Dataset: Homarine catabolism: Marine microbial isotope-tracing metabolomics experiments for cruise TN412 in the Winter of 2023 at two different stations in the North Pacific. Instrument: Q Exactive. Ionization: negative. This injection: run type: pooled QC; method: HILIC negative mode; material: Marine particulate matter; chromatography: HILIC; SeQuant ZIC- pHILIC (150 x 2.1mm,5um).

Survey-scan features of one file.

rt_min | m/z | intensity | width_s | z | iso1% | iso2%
3.89 | 172.070 | 5.3e4 | 10 | - | - | -
3.89 | 139.062 | 5.3e4 | 11 | - | - | -
3.89 | 80.916 | 5.2e4 | 26 | - | - | -
3.89 | 226.073 | 5.1e4 | 5 | - | - | -
3.89 | 154.061 | 5.0e4 | 10 | - | - | -
3.89 | 165.041 | 4.9e4 | 17 | - | - | -
3.89 | 159.030 | 4.9e4 | 8 | - | - | -
3.89 | 137.054 | 4.7e4 | 8 | - | - | -
3.90 | 164.046 | 8.1e4 | 12 | - | - | -
3.92 | 125.071 | 6.2e4 | 5 | - | - | -
3.92 | 114.935 | 5.8e4 | 12 | - | - | -
3.93 | 61.027 | 7.3e4 | 27 | - | - | -
3.96 | 136.990 | 5.7e4 | 9 | - | - | -
3.99 | 632.793 | 1.0e5 | 13 | - | - | -
3.99 | 96.976 | 8.9e4 | 58 | - | - | -
4.01 | 137.035 | 2.0e5 | 36 | - | - | -
4.01 | 96.959 | 6.0e4 | 11 | - | - | -
4.02 | 93.045 | 1.3e5 | 16 | - | - | -
4.09 | 61.017 | 4.0e5 | 14 | - | - | -
4.09 | 211.912 | 6.1e4 | 17 | - | - | -
4.10 | 61.017 | 2.5e5 | 6 | - | - | -
4.13 | 293.176 | 5.7e4 | 12 | - | - | -
4.18 | 138.066 | 3.4e5 | 9 | - | - | -
4.18 | 175.062 | 3.0e5 | 9 | - | - | -
4.18 | 119.060 | 1.8e5 | 20 | - | - | -
4.18 | 190.073 | 1.7e5 | 8 | - | - | -
4.18 | 191.093 | 1.3e5 | 7 | - | - | -
4.18 | 104.024 | 1.3e5 | 8 | - | - | -
4.18 | 156.056 | 1.1e5 | 10 | - | - | -
4.18 | 151.062 | 1.0e5 | 10 | - | - | -
4.18 | 158.072 | 9.9e4 | 9 | - | - | -
4.18 | 112.051 | 9.1e4 | 8 | - | - | -
4.18 | 117.045 | 8.4e4 | 12 | - | - | -
4.18 | 143.035 | 7.3e4 | 14 | - | - | -
4.18 | 94.004 | 6.7e4 | 17 | - | - | -
4.18 | 137.071 | 5.2e4 | 12 | - | - | -
4.18 | 151.050 | 5.2e4 | 5 | - | - | -
4.18 | 134.054 | 4.8e4 | 6 | - | - | -
4.21 | 146.046 | 7.2e4 | 10 | - | - | -
4.22 | 123.055 | 5.6e5 | 20 | - | - | -
4.22 | 110.035 | 5.4e5 | 9 | - | - | -
4.22 | 111.055 | 4.9e5 | 9 | - | - | -
4.22 | 159.067 | 4.6e5 | 9 | - | - | -
4.22 | 96.056 | 3.7e5 | 8 | - | - | -
4.22 | 162.066 | 3.1e5 | 8 | - | - | -
4.22 | 97.040 | 3.0e5 | 8 | - | - | -
4.22 | 172.062 | 2.6e5 | 6 | - | - | -
4.22 | 146.071 | 2.4e5 | 11 | - | - | -
4.22 | 161.082 | 2.0e5 | 10 | - | - | -
4.22 | 213.089 | 1.4e5 | 6 | - | - | -
4.22 | 84.019 | 1.4e5 | 8 | - | - | -
4.22 | 158.046 | 1.3e5 | 5 | - | - | -
4.22 | 216.089 | 1.3e5 | 9 | - | - | -
4.22 | 185.083 | 1.3e5 | 8 | - | - | -
4.22 | 93.045 | 1.3e5 | 25 | - | - | -
4.22 | 174.078 | 1.2e5 | 9 | - | - | -
4.22 | 110.043 | 1.2e5 | 8 | - | - | -
4.22 | 173.046 | 1.2e5 | 9 | - | - | -
4.22 | 107.037 | 1.2e5 | 8 | - | - | -
4.22 | 94.040 | 1.2e5 | 12 | - | - | -
4.22 | 122.071 | 1.2e5 | 8 | - | - | -
4.22 | 108.039 | 1.1e5 | 11 | - | - | -
4.22 | 137.046 | 1.0e5 | 7 | - | - | -
4.22 | 139.050 | 1.0e5 | 8 | - | - | -
4.22 | 117.020 | 1.0e5 | 8 | - | - | -
4.22 | 176.082 | 9.0e4 | 4 | - | - | -
4.22 | 146.054 | 7.4e4 | 8 | - | - | -
4.22 | 147.030 | 7.1e4 | 9 | - | - | -
4.22 | 119.035 | 7.1e4 | 6 | - | - | -
4.22 | 125.071 | 6.8e4 | 17 | - | - | -
4.22 | 227.105 | 6.7e4 | 28 | - | - | -
4.22 | 196.062 | 6.7e4 | 34 | - | - | -
4.22 | 211.073 | 6.5e4 | 11 | - | - | -
4.22 | 230.105 | 6.5e4 | 13 | - | - | -
4.22 | 193.073 | 6.5e4 | 14 | - | - | -
4.22 | 218.105 | 6.1e4 | 12 | - | - | -
4.22 | 237.089 | 6.0e4 | 15 | - | - | -
4.22 | 179.057 | 6.0e4 | 8 | - | - | -
4.22 | 169.051 | 5.8e4 | 12 | - | - | -
4.22 | 239.105 | 5.6e4 | 17 | - | - | -
4.22 | 176.093 | 5.3e4 | 9 | - | - | -
4.22 | 176.057 | 5.2e4 | 6 | - | - | -
4.22 | 126.030 | 4.8e4 | 8 | - | - | -
4.24 | 154.087 | 7.3e4 | 31 | - | - | -
4.24 | 131.043 | 5.0e4 | 20 | - | - | -
4.25 | 76.987 | 1.6e5 | 8 | - | - | -
4.25 | 61.027 | 7.6e4 | 28 | - | - | -
4.25 | 191.057 | 5.5e4 | 10 | - | - | -
4.25 | 149.082 | 5.2e4 | 7 | - | - | -
4.25 | 96.044 | 4.8e4 | 20 | - | - | -
4.27 | 111.019 | 1.6e5 | 19 | - | - | -
4.27 | 61.004 | 7.9e4 | 11 | - | - | -
4.27 | 155.035 | 6.0e4 | 32 | - | - | -
4.27 | 114.935 | 5.6e4 | 18 | - | - | -
4.27 | 71.013 | 5.2e4 | 19 | - | - | -
4.27 | 484.850 | 4.9e4 | 17 | - | - | -
4.30 | 199.170 | 5.1e4 | 17 | - | - | -
4.32 | 214.080 | 1.4e5 | 64 | - | - | -
4.36 | 122.024 | 1.3e5 | 40 | - | - | -
4.36 | 473.283 | 4.8e4 | 51 | - | - | -
4.44 | 213.089 | 8.1e4 | 9 | - | - | -
4.44 | 114.935 | 5.8e4 | 9 | - | - | -
4.45 | 110.975 | 1.1e5 | 14 | - | - | -
4.45 | 112.050 | 7.1e4 | 6 | - | - | -
4.47 | 230.105 | 4.8e4 | 12 | - | - | -
4.50 | 293.176 | 5.3e4 | 53 | - | - | -
4.53 | 82.953 | 3.3e5 | 11 | - | - | -
4.53 | 84.950 | 1.5e5 | 10 | - | - | -
4.56 | 107.037 | 6.2e4 | 5 | - | - | -
4.56 | 166.062 | 5.5e4 | 5 | - | - | -
4.59 | 213.074 | 1.3e5 | 6 | - | - | -
4.61 | 61.027 | 5.9e4 | 11 | - | - | -
4.61 | 114.935 | 5.3e4 | 8 | - | - | -
4.61 | 61.037 | 5.0e4 | 8 | - | - | -
4.65 | 61.017 | 4.7e5 | 9 | - | - | -
4.65 | 211.912 | 6.2e4 | 16 | - | - | -
4.67 | 80.011 | 5.3e5 | 122 | - | - | -
4.67 | 61.017 | 2.6e5 | 12 | - | - | -
4.67 | 103.039 | 1.2e5 | 35 | - | - | -
4.68 | 155.001 | 8.2e4 | 20 | - | - | -
4.71 | 453.850 | 4.8e4 | 15 | - | - | -
4.73 | 67.029 | 2.3e5 | 12 | - | - | -
4.73 | 135.055 | 1.5e5 | 23 | - | - | -
4.73 | 160.051 | 1.3e5 | 21 | - | - | -
4.73 | 174.078 | 1.2e5 | 29 | - | - | -
4.73 | 152.046 | 9.6e4 | 9 | - | - | -
4.73 | 164.082 | 9.0e4 | 16 | - | - | -
4.73 | 120.019 | 8.8e4 | 14 | - | - | -
4.73 | 204.089 | 7.9e4 | 17 | - | - | -
4.73 | 188.057 | 7.4e4 | 30 | - | - | -
4.73 | 61.027 | 7.2e4 | 16 | - | - | -
4.73 | 137.071 | 6.0e4 | 15 | - | - | -
4.73 | 85.040 | 5.7e4 | 51 | - | - | -
4.73 | 164.046 | 5.5e4 | 37 | - | - | -
4.73 | 146.046 | 5.4e4 | 17 | - | - | -
4.73 | 230.105 | 5.2e4 | 8 | - | - | -
4.74 | 138.066 | 2.6e5 | 20 | - | - | -
4.74 | 175.062 | 2.2e5 | 15 | - | - | -
4.74 | 121.040 | 1.9e5 | 22 | - | - | -
4.74 | 114.019 | 1.1e5 | 15 | - | - | -
4.74 | 122.071 | 9.1e4 | 8 | - | - | -
4.74 | 98.035 | 8.7e4 | 16 | - | - | -
4.74 | 176.082 | 6.7e4 | 7 | - | - | -
4.74 | 135.030 | 6.3e4 | 15 | - | - | -
4.74 | 94.004 | 5.3e4 | 13 | - | - | -
4.74 | 255.100 | 5.3e4 | 10 | - | - | -
4.74 | 237.089 | 5.0e4 | 7 | - | - | -
4.76 | 66.008 | 4.6e5 | 11 | - | - | -
4.76 | 108.019 | 2.3e5 | 8 | - | - | -
4.76 | 104.024 | 1.1e5 | 12 | - | - | -
4.76 | 79.029 | 9.2e4 | 26 | - | - | -
4.76 | 112.051 | 8.6e4 | 10 | - | - | -
4.76 | 137.046 | 7.0e4 | 6 | - | - | -
4.76 | 146.054 | 6.2e4 | 38 | - | - | -
4.76 | 149.082 | 6.2e4 | 47 | - | - | -
4.76 | 139.050 | 6.2e4 | 12 | - | - | -
4.76 | 179.057 | 5.5e4 | 25 | - | - | -
4.79 | 135.970 | 6.0e4 | 64 | - | - | -
4.81 | 197.083 | 4.9e4 | 13 | - | - | -
4.82 | 61.017 | 3.6e5 | 5 | - | - | -
4.82 | 125.071 | 5.7e4 | 10 | - | - | -
4.85 | 61.036 | 8.2e4 | 10 | - | - | -
4.85 | 117.020 | 7.5e4 | 17 | - | - | -
4.85 | 314.900 | 4.8e4 | 11 | - | - | -
4.87 | 76.003 | 5.5e4 | 17 | - | - | -
4.88 | 213.074 | 1.5e5 | 6 | - | - | -
4.90 | 87.008 | 1.0e5 | 27 | - | - | -
4.91 | 213.089 | 9.4e4 | 6 | - | - | -
4.91 | 142.040 | 8.4e4 | 10 | - | - | -
4.91 | 61.027 | 7.2e4 | 25 | - | - | -
4.91 | 121.059 | 6.6e4 | 9 | - | - | -
4.91 | 239.106 | 6.4e4 | 24 | - | - | -
4.91 | 228.089 | 6.4e4 | 28 | - | - | -
4.91 | 169.051 | 6.2e4 | 17 | - | - | -
4.91 | 96.044 | 5.0e4 | 17 | - | - | -
4.91 | 80.916 | 4.7e4 | 79 | - | - | -
4.93 | 76.987 | 1.9e5 | 17 | - | - | -
4.93 | 189.078 | 1.7e5 | 22 | - | - | -
4.93 | 61.002 | 1.4e5 | 4 | - | - | -
4.93 | 160.062 | 1.1e5 | 12 | - | - | -
4.93 | 202.073 | 1.1e5 | 21 | - | - | -
4.93 | 185.083 | 1.0e5 | 17 | - | - | -
4.93 | 110.024 | 6.0e4 | 87 | - | - | -
4.93 | 335.900 | 5.7e4 | 15 | - | - | -
4.94 | 199.073 | 7.1e4 | 29 | - | - | -
4.94 | 155.035 | 6.2e4 | 11 | - | - | -
4.97 | 484.850 | 4.9e4 | 8 | - | - | -
4.99 | 156.056 | 1.0e5 | 14 | - | - | -
4.99 | 201.089 | 5.7e4 | 15 | - | - | -
5.00 | 190.073 | 1.2e5 | 14 | - | - | -
5.00 | 148.062 | 9.7e4 | 5 | - | - | -
5.00 | 213.089 | 8.7e4 | 8 | - | - | -
5.00 | 243.100 | 5.9e4 | 27 | - | - | -
5.00 | 119.035 | 5.7e4 | 30 | - | - | -
5.00 | 150.030 | 5.5e4 | 26 | - | - | -
5.00 | 164.065 | 5.4e4 | 10 | - | - | -
5.00 | 218.105 | 5.1e4 | 23 | - | - | -
5.02 | 61.017 | 3.8e5 | 4 | - | - | -
5.02 | 211.912 | 5.4e4 | 8 | - | - | -
5.02 | 191.057 | 5.1e4 | 6 | - | - | -
